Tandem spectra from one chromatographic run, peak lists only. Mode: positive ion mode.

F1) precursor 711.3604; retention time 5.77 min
698.3870:18 673.3383:25 617.3307:9 599.3181:13 429.2180:20 428.2132:100 331.1606:23 323.1715:20 229.1545:16 212.1391:9

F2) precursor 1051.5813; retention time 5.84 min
1051.5743:20 828.4264:44 827.4271:100 808.4783:16 807.4764:25 584.3248:35 583.3204:97 455.2617:32 342.1794:19 245.1128:41

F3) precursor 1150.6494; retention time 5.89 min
1150.6454:29 927.4985:38 926.4955:67 808.4746:19 807.4719:43 584.3259:34 583.3218:100 472.2373:15 455.2652:27 344.1803:17

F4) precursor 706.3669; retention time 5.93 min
609.3372:16 594.3237:20 574.2858:12 412.2298:10 411.2234:44 383.2289:31 365.2151:24 337.2231:24 231.1167:10 230.1135:100

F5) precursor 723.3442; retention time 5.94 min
647.3022:8 534.2201:18 441.2524:8 440.2481:35 439.2896:20 360.1385:14 289.1036:18 230.1579:12 229.1548:100 212.1024:20

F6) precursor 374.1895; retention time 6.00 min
326.2078:13 233.1258:21 231.1116:18 214.1272:9 213.1226:100 209.1270:21 181.1332:21 167.1201:9 136.0746:9 116.0701:26

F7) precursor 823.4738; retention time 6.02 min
638.3552:3 459.2605:5 362.1981:4 361.1931:19 360.1902:100 263.1386:18 254.1510:4 245.1158:5 229.1538:4 226.1539:5

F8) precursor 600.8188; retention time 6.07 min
411.2221:27 384.2305:23 383.2277:100 286.1765:22 275.1143:20 247.1187:25 245.1288:23 229.1542:72 217.1324:17 211.1430:17

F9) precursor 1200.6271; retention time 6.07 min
790.4135:12 628.3522:23 627.3488:61 575.2910:7 574.2874:19 411.2226:18 399.2018:7 384.2321:19 383.2283:100 229.1543:9

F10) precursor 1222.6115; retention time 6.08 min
1222.6119:100 926.5053:4 827.4360:4 769.3454:5 627.3500:9 440.2480:7 384.2318:5 383.2269:14 245.1158:6 229.1553:8

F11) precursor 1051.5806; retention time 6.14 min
1051.5798:13 828.4302:33 827.4286:92 807.4747:19 584.3257:27 583.3229:100 455.2649:32 373.1720:12 342.1797:14 245.1133:51

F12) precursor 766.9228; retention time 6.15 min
607.3439:35 584.3275:23 583.3237:67 509.2791:29 508.2756:100 480.2797:26 409.2068:91 381.2119:31 344.1810:98 227.1026:28

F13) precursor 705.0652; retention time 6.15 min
638.3503:11 584.3239:11 583.3242:28 455.2637:13 427.2700:7 342.1795:14 254.1494:15 246.1155:11 245.1130:100 226.1542:29

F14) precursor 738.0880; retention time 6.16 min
584.3255:20 583.3225:61 455.2639:21 345.1823:20 344.1812:100 342.1818:21 254.1490:37 229.1542:20 227.1020:39 226.1542:54

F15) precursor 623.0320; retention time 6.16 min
623.0314:98 558.0156:32 541.0064:13 540.0048:100 477.9890:35 475.9926:24 455.9866:15 415.9745:11 413.9768:14 393.9702:23

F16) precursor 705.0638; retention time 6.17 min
638.3515:15 584.3266:11 583.3223:29 455.2669:11 342.1811:14 254.1503:20 246.1157:14 245.1131:100 244.1292:10 226.1554:28

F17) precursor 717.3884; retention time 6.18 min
607.3439:12 584.3288:14 583.3246:44 509.2799:14 508.2757:47 455.2640:12 409.2077:39 381.2132:16 310.1409:12 245.1136:100

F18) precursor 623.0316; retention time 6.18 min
623.0316:100 558.0147:31 540.0060:94 477.9880:36 475.9936:21 455.9863:18 415.9734:12 413.9759:12 393.9698:18 331.9542:10

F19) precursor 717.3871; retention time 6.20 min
607.3441:13 584.3275:14 583.3221:40 508.2762:42 480.2823:13 409.2072:43 381.2127:19 310.1399:13 245.1134:100 169.1338:14

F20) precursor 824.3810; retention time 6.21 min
647.3008:15 562.2128:39 534.2189:24 491.1768:49 473.1651:18 441.2511:19 440.2478:54 288.1186:13 229.1542:100 212.1026:19

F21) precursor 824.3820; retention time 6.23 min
647.3035:17 562.2131:32 534.2195:25 491.1769:59 473.1642:19 441.2506:15 440.2502:51 230.1571:14 229.1552:100 212.1015:19

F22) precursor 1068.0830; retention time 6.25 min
907.4852:8 828.4291:19 827.4268:26 583.3218:27 373.1675:12 254.1502:14 246.1149:9 245.1124:100 229.1547:8 226.1544:9

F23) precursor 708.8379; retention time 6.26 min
583.3262:14 534.2189:30 440.2517:41 330.1288:19 302.1350:16 259.0912:18 245.1137:72 241.0799:31 229.1548:100 212.1030:22

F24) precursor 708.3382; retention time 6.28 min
647.3031:12 534.2179:23 440.2507:28 330.1308:28 259.0942:22 245.1123:33 241.0822:41 230.1563:14 229.1540:100 212.1028:22

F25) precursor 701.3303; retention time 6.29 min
534.2206:19 440.2511:25 316.1151:17 288.1159:14 245.1139:29 245.0764:18 244.1298:11 230.1569:16 229.1537:100 212.1021:18

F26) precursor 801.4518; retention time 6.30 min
799.4970:19 452.1821:9 361.1940:24 360.1914:100 344.1823:9 263.1379:18 245.1148:11 244.1311:13 230.1206:7 229.1552:21

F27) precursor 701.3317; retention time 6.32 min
534.2199:14 440.2495:28 316.1127:25 288.1214:13 245.1129:17 245.0768:14 244.1276:12 229.1541:100 212.1028:26 177.1106:14

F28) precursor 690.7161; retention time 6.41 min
583.3228:26 534.2198:11 455.2588:11 440.2512:13 406.1929:14 246.1169:11 245.1135:100 229.1540:53 227.0659:28 212.1039:16

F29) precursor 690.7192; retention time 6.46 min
638.3522:16 583.3201:26 455.2743:15 440.2479:14 406.1922:23 245.1119:100 229.1544:60 227.0671:23 177.1135:21 133.0860:32

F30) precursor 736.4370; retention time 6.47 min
407.1958:19 406.1932:100 307.1247:11 245.1155:6 244.1268:7 230.1145:5 229.1541:10 213.1226:4 177.1118:7 133.0862:6

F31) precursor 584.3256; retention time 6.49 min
455.2644:41 344.1825:41 342.1764:32 259.1196:95 231.1223:88 227.1026:40 211.1442:100 199.1070:37 183.1466:50 133.0868:44

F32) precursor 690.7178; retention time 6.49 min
583.3262:22 245.1131:100 244.1296:21 230.1561:33 229.1534:95 215.1381:23 212.1041:21 177.1105:38 133.0853:59 124.0843:20

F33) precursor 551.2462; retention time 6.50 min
551.2467:100 533.2405:50 439.1692:19 438.1649:82 421.1571:19 420.1544:37 341.1078:19 323.1008:42 305.0882:21 251.1384:45

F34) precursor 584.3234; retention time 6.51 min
344.1781:44 326.2095:43 259.1179:100 231.1261:77 229.1544:37 227.1063:40 211.1438:100 199.1075:38 183.1493:75 133.0851:36

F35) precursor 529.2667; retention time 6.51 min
284.1110:3 283.1077:19 256.1152:14 255.1125:100 229.1537:15 228.1176:13 227.1172:95 177.1104:4 130.0655:10 120.0794:3

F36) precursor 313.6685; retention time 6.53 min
301.1282:16 274.1360:14 273.1342:100 217.0670:3 207.0591:5 206.0566:35 205.0737:3 178.0616:8 156.1052:2 116.0721:9

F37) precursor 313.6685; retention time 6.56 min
301.1299:17 275.1427:3 274.1347:17 273.1346:100 217.0716:4 211.1458:3 207.0593:4 206.0555:28 178.0621:8 116.0719:12

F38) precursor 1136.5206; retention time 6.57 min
1136.5203:100 924.4140:30 923.4073:82 826.4512:24 825.4355:53 709.3775:25 496.2755:47 397.2072:54 284.1239:28 245.1153:32

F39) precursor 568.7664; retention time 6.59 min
496.2763:14 397.2086:36 369.2130:20 312.1548:28 284.1236:52 214.1193:14 201.1226:37 186.1236:100 169.0968:16 133.0848:17

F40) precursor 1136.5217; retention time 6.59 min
1136.5212:94 1038.5383:23 924.4111:50 923.4092:100 826.4376:26 825.4333:48 709.3900:24 610.3155:31 496.2744:29 397.2069:60

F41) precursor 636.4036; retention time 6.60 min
349.1740:40 244.1295:14 229.1522:18 199.0914:13 191.1277:14 177.1128:43 173.1147:18 173.0982:19 147.1007:22 133.0857:100

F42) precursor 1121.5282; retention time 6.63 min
1121.5256:100 1105.4882:4 1104.4998:9 926.4998:4 595.3234:5 594.3227:11 583.3258:4 366.2190:5 365.2182:9 344.1836:3

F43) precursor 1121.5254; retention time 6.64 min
1121.5281:100 1106.5172:4 1105.4958:8 1104.4962:8 595.3248:9 594.3267:10 583.3240:5 366.2261:4 365.2231:4 230.1149:6

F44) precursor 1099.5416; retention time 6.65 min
595.3254:33 594.3239:100 506.2318:9 440.2481:9 366.2206:12 365.2169:77 359.1581:15 338.2296:12 337.2229:52 230.1122:25

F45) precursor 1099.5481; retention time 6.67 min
870.4397:8 595.3313:25 594.3219:100 366.2207:16 365.2176:68 359.1569:8 344.1797:10 337.2232:43 230.1134:22 229.1548:8

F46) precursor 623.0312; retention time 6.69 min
623.0316:98 558.0157:30 541.0087:11 540.0059:100 477.9888:36 475.9932:24 455.9858:21 415.9711:14 413.9791:12 393.9695:23

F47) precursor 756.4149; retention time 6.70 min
490.1595:47 375.1340:25 344.1809:100 264.1009:34 247.0735:41 229.1191:22 201.1222:33 177.1126:44 176.0375:56 133.0855:48

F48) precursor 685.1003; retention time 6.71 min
341.1776:24 244.1321:21 235.1532:19 229.1565:30 221.1400:20 177.1133:78 173.1192:18 133.0855:100 129.0926:19 102.0677:18

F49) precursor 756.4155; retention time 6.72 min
490.1609:85 375.1325:41 344.1811:100 264.1000:50 247.0746:66 201.1231:48 177.1111:43 176.0377:86 133.0850:35 129.1018:37

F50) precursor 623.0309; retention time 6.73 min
623.0307:100 558.0151:30 541.0060:13 540.0045:93 477.9885:41 475.9932:20 455.9874:23 413.9751:15 393.9690:21 331.9541:12

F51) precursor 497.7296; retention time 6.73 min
461.1688:27 460.1818:32 359.1194:75 261.1248:28 248.0900:34 244.0927:44 233.1265:62 136.0765:68 120.0784:31 116.0703:100

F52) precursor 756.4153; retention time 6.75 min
603.2484:29 490.1590:75 375.1325:30 344.1804:100 264.1000:40 247.0756:74 229.1182:51 219.0808:35 201.1219:36 176.0380:97

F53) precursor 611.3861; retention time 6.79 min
421.2424:15 235.1560:14 230.1131:13 221.1375:22 191.1278:21 177.1119:70 147.1007:18 146.0938:13 133.0857:100 129.0895:19

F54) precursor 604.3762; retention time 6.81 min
229.1543:16 221.1384:19 199.0955:18 191.1269:17 178.1157:14 177.1113:77 173.1169:17 147.1010:20 133.0857:100 131.0888:19

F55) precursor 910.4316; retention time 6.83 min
910.4318:100 798.3534:4 797.3498:10 650.3368:1 649.3254:3 405.2041:2 383.2346:3 245.1144:1 229.1550:2 212.1010:2

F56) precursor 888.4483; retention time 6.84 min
506.2295:7 384.2324:24 383.2294:100 360.1642:7 359.1614:30 344.1818:17 337.2244:7 286.1766:24 230.1590:6 229.1547:75

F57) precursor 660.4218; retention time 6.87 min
267.1332:33 246.1167:9 245.1124:100 235.1538:8 191.1269:14 177.1116:33 147.1005:11 133.0859:53 124.0807:7 102.0678:9

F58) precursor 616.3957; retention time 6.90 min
235.1512:15 221.1375:14 191.1265:25 177.1113:68 173.0979:14 147.1002:24 146.0943:15 133.0856:100 131.0870:19 129.0907:19

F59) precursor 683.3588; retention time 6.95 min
355.1844:13 327.1909:4 244.1283:3 231.1146:11 230.1128:100 229.1530:3 213.0875:13 177.1125:4 133.0861:6 133.0612:4

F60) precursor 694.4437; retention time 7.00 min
235.1546:15 229.1529:13 191.1267:30 180.1075:12 177.1120:77 173.1134:12 173.0978:11 147.1010:19 133.0851:100 129.0902:14

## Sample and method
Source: Cutibacterium acnes
Instrument: maXis
Medium: BHI with XAD16
Setting: anaerobic
Treatment: monoculture
Strain: KPA171202
Method: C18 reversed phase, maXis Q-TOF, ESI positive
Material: culture XAD16 extract
Extract: methanol-water (4:1)
Project: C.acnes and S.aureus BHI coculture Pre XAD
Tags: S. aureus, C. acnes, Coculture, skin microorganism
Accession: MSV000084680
